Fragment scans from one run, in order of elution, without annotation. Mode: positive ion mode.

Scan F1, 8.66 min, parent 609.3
79.7 = 0.061
227.0 = 0.039
274.6 = 0.077
292.9 = 0.039
444.8 = 0.039
609.3 = 1.000
609.4 = 0.068

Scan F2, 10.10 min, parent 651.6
115.1 = 0.598
116.1 = 0.194
116.1 = 0.070
140.1 = 0.087
149.1 = 0.071
178.5 = 0.083
227.0 = 0.068
298.9 = 0.082
335.1 = 0.100
351.3 = 0.108
362.9 = 0.099
364.3 = 0.083
365.4 = 0.067
378.3 = 0.076
395.3 = 0.100
633.6 = 0.070
634.6 = 0.067
651.6 = 1.000

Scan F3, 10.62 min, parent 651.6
114.7 = 0.084
115.1 = 0.349
116.1 = 0.135
133.1 = 0.080
333.3 = 0.172
352.3 = 0.140
361.3 = 0.086
366.3 = 0.076
369.3 = 0.105
377.3 = 0.105
378.3 = 0.118
378.9 = 0.097
393.2 = 0.086
409.2 = 0.106
560.1 = 0.090
649.5 = 0.140
649.6 = 0.176
651.6 = 1.000

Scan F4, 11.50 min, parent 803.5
227.0 = 0.094
296.2 = 0.049
301.1 = 0.061
388.9 = 0.033
413.3 = 1.000
413.3 = 0.033
414.3 = 0.146
415.3 = 0.094
430.9 = 0.030

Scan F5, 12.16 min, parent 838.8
159.0 = 0.313
189.0 = 0.100
227.0 = 1.000
228.0 = 0.063
229.0 = 0.069
243.9 = 0.107
294.9 = 0.192
320.9 = 0.056
362.9 = 0.329
430.9 = 0.080
498.9 = 0.118
566.9 = 0.228
567.9 = 0.062
634.9 = 0.132
702.9 = 0.212
703.9 = 0.114
704.9 = 0.098
711.6 = 0.062

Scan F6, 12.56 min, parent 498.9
159.0 = 0.242
179.1 = 0.079
226.9 = 1.000
230.9 = 0.075
320.9 = 0.108
362.9 = 0.193
363.9 = 0.056
388.8 = 0.065
430.9 = 0.060

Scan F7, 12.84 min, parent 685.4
197.1 = 0.015
218.9 = 0.018
227.0 = 0.034
252.9 = 0.014
320.9 = 0.023
558.9 = 0.022
683.4 = 0.020
683.6 = 0.029
685.2 = 0.025
685.4 = 0.027
685.4 = 1.000
685.7 = 0.015

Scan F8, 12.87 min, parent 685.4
116.1 = 0.012
130.0 = 0.014
137.1 = 0.009
159.0 = 0.025
164.9 = 0.009
200.9 = 0.008
213.0 = 0.013
216.9 = 0.020
227.0 = 0.025
252.9 = 0.015
255.1 = 0.011
329.2 = 0.009
391.3 = 0.009
683.4 = 0.008
683.4 = 0.010
683.6 = 0.015
685.4 = 1.000
685.5 = 0.022

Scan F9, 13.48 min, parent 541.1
138.0 = 0.065
159.0 = 0.125
191.0 = 0.074
227.0 = 0.149
266.0 = 0.038
541.1 = 1.000
541.3 = 0.045
541.4 = 0.062

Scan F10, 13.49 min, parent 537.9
130.0 = 0.550
156.0 = 0.404
159.0 = 0.271
201.0 = 0.404
226.9 = 1.000
249.1 = 0.292
266.0 = 0.940
362.9 = 0.252
401.9 = 0.715
445.0 = 0.391

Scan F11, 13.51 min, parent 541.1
159.0 = 0.049
227.0 = 0.053
279.1 = 0.048
539.3 = 0.067
541.1 = 1.000
541.3 = 0.063
541.3 = 0.082
541.4 = 0.050

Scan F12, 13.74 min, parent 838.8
159.0 = 0.129
225.1 = 0.045
227.0 = 1.000
227.9 = 0.044
252.9 = 0.046
277.1 = 0.066
281.1 = 0.067
294.9 = 0.088
362.9 = 0.154
363.9 = 0.041
430.9 = 0.158
566.9 = 0.132
634.9 = 0.100
702.9 = 0.131
702.9 = 0.057
770.8 = 0.043
838.5 = 0.063

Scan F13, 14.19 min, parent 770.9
159.0 = 0.533
227.0 = 1.000
228.0 = 0.073
294.9 = 0.047
347.1 = 0.055
362.9 = 0.250
430.9 = 0.331
431.9 = 0.096
498.9 = 0.316
499.9 = 0.042
566.9 = 0.269
566.9 = 0.074
567.9 = 0.055
634.9 = 0.131
710.6 = 0.047
770.8 = 0.058

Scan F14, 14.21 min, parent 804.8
159.0 = 0.137
227.0 = 1.000
294.9 = 0.070
362.9 = 0.304
430.9 = 0.215
498.9 = 0.211
499.9 = 0.068
566.9 = 0.231
603.5 = 0.084
625.5 = 0.088
634.9 = 0.118
669.5 = 0.054
702.9 = 0.096
703.9 = 0.091
770.8 = 0.057

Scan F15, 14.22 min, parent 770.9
159.0 = 0.249
160.0 = 0.034
176.7 = 0.030
227.0 = 1.000
228.0 = 0.035
294.9 = 0.033
362.9 = 0.209
364.9 = 0.030
430.9 = 0.195
431.9 = 0.036
436.9 = 0.058
498.9 = 0.238
499.9 = 0.043
566.9 = 0.082
567.2 = 0.032
634.9 = 0.103
702.9 = 0.069
770.9 = 0.034

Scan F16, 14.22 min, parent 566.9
69.1 = 0.052
159.0 = 0.751
227.0 = 1.000
227.0 = 0.082
228.0 = 0.095
232.9 = 0.111
234.9 = 0.051
269.9 = 0.055
294.9 = 0.252
295.9 = 0.057
298.9 = 0.077
335.2 = 0.051
362.9 = 0.742
430.9 = 0.544
431.9 = 0.065
432.9 = 0.052
498.9 = 0.088
566.9 = 0.052

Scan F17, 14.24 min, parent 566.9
91.0 = 0.048
159.0 = 0.555
227.0 = 1.000
228.0 = 0.030
232.9 = 0.052
294.9 = 0.027
294.9 = 0.187
295.9 = 0.022
300.9 = 0.068
362.9 = 0.542
363.9 = 0.078
368.9 = 0.040
430.9 = 0.419
431.9 = 0.047
498.9 = 0.071
566.9 = 0.060

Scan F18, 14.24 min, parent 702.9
91.0 = 0.023
159.0 = 0.343
164.9 = 0.023
227.0 = 1.000
228.0 = 0.051
294.9 = 0.049
300.9 = 0.055
362.9 = 0.306
363.9 = 0.043
368.9 = 0.026
430.9 = 0.738
431.9 = 0.066
432.9 = 0.024
498.9 = 0.099
566.9 = 0.166
567.9 = 0.038
634.9 = 0.041
702.9 = 0.079

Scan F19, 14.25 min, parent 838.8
159.0 = 0.185
227.0 = 1.000
228.0 = 0.035
294.9 = 0.116
362.9 = 0.456
363.9 = 0.048
430.9 = 0.333
431.9 = 0.048
432.9 = 0.032
436.9 = 0.034
498.9 = 0.101
566.9 = 0.170
634.9 = 0.160
640.8 = 0.039
702.9 = 0.317
703.9 = 0.053
770.8 = 0.147
838.8 = 0.116

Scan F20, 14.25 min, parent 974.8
159.0 = 0.128
227.0 = 1.000
228.0 = 0.091
294.9 = 0.108
362.9 = 0.444
363.9 = 0.049
430.9 = 0.501
431.9 = 0.046
498.9 = 0.218
566.9 = 0.172
572.8 = 0.068
634.9 = 0.128
702.9 = 0.147
770.8 = 0.101
838.8 = 0.395
906.8 = 0.214
907.4 = 0.073
974.8 = 0.186

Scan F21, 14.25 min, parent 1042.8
159.0 = 0.178
226.9 = 1.000
294.9 = 0.116
362.9 = 0.331
430.9 = 0.601
498.9 = 0.305
566.9 = 0.249
634.9 = 0.073
702.9 = 0.260
770.9 = 0.171
838.8 = 0.092
906.8 = 0.264
907.8 = 0.093
908.8 = 0.076
974.8 = 0.323
975.3 = 0.072
1008.8 = 0.086
1042.8 = 0.335

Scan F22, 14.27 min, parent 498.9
159.0 = 0.242
227.0 = 1.000
228.0 = 0.025
294.9 = 0.032
362.9 = 0.141
430.9 = 0.063

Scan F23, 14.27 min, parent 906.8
159.0 = 0.166
227.0 = 1.000
228.0 = 0.089
294.9 = 0.078
362.9 = 0.635
363.9 = 0.049
430.9 = 0.468
498.9 = 0.150
566.9 = 0.097
634.9 = 0.140
702.9 = 0.096
770.8 = 0.442
771.9 = 0.075
804.9 = 0.043
838.8 = 0.149
840.8 = 0.042
872.8 = 0.064
906.8 = 0.278

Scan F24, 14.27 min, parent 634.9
159.0 = 0.560
160.0 = 0.031
226.9 = 1.000
228.0 = 0.033
229.0 = 0.033
232.9 = 0.029
294.9 = 0.067
295.9 = 0.025
300.9 = 0.067
362.9 = 0.668
364.9 = 0.041
430.9 = 0.620
431.9 = 0.078
432.9 = 0.040
498.9 = 0.125
499.9 = 0.029
566.9 = 0.109
634.9 = 0.082

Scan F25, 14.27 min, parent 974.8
159.0 = 0.300
226.9 = 1.000
228.0 = 0.107
294.9 = 0.143
362.9 = 0.578
363.9 = 0.132
364.9 = 0.100
430.9 = 0.731
432.9 = 0.105
498.9 = 0.214
566.9 = 0.277
634.9 = 0.114
702.9 = 0.110
770.8 = 0.166
838.8 = 0.365
906.8 = 0.142
907.8 = 0.092
974.8 = 0.376

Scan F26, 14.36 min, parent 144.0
75.5 = 0.076
104.0 = 0.927
106.0 = 0.076
109.0 = 0.071
112.1 = 0.073
116.0 = 0.076
117.0 = 0.188
122.0 = 1.000
123.0 = 0.046
124.0 = 0.164
126.0 = 0.054
128.0 = 0.068
132.0 = 0.442
134.0 = 0.081
142.0 = 0.073
144.0 = 0.082

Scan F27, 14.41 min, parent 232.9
112.9 = 0.103
126.0 = 0.180
140.9 = 0.400
144.0 = 0.153
158.9 = 0.626
170.9 = 0.170
176.9 = 0.298
186.9 = 0.315
192.9 = 0.095
192.9 = 0.136
202.9 = 0.078
204.9 = 0.113
208.9 = 0.080
214.9 = 1.000
222.9 = 0.105
228.9 = 0.145
232.9 = 0.684
233.1 = 0.090

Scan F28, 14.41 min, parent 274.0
140.9 = 0.300
158.9 = 0.563
170.9 = 0.113
174.9 = 0.073
176.9 = 0.255
186.9 = 0.307
192.9 = 0.093
198.9 = 0.075
202.9 = 0.097
209.0 = 0.097
214.9 = 1.000
220.9 = 0.074
230.9 = 0.120
232.9 = 0.724
248.9 = 0.096
250.9 = 0.562
251.2 = 0.087
256.9 = 0.082

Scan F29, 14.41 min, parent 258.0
130.9 = 0.087
140.9 = 0.175
154.9 = 0.080
158.9 = 0.477
162.9 = 0.084
176.9 = 0.164
194.9 = 0.109
198.9 = 0.188
204.9 = 0.085
214.9 = 1.000
215.9 = 0.114
217.0 = 0.125
232.9 = 0.485
233.9 = 0.091
235.0 = 0.158
236.9 = 0.084
237.0 = 0.104
250.9 = 0.491

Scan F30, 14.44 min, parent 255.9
130.9 = 0.097
140.9 = 0.456
158.9 = 0.675
162.9 = 0.099
176.9 = 0.141
186.9 = 0.156
198.9 = 0.176
199.9 = 0.093
204.9 = 0.178
212.9 = 0.092
214.9 = 1.000
217.0 = 0.189
218.5 = 0.096
224.9 = 0.118
232.9 = 0.856
234.9 = 0.096
235.0 = 0.218
250.9 = 0.656

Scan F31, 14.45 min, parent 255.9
140.9 = 0.268
158.9 = 0.526
170.9 = 0.108
176.9 = 0.202
178.9 = 0.091
186.9 = 0.151
192.9 = 0.125
194.9 = 0.158
210.9 = 0.106
214.9 = 1.000
215.9 = 0.098
217.0 = 0.158
232.9 = 0.705
233.9 = 0.117
234.9 = 0.106
236.9 = 0.122
238.9 = 0.104
250.9 = 0.414

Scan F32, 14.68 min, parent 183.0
69.9 = 0.100
98.0 = 1.000
100.0 = 0.106
100.9 = 0.088
102.0 = 0.073
103.9 = 0.081
114.0 = 0.296
127.0 = 0.102
142.0 = 0.979
143.0 = 0.082
143.4 = 0.072
144.0 = 0.144
149.5 = 0.081
151.1 = 0.072
160.0 = 0.468
162.0 = 0.095
167.0 = 0.093
178.9 = 0.075

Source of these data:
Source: Cyanobacteria
Study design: Cultured Panamanian marine cyanobacterial assemblages were profiled by mass spectrometry for natural products.
Material: cultured marine cyanobacterial assemblage
Project: Cultured Panamanian Marine Cyanobacterial Assemblage
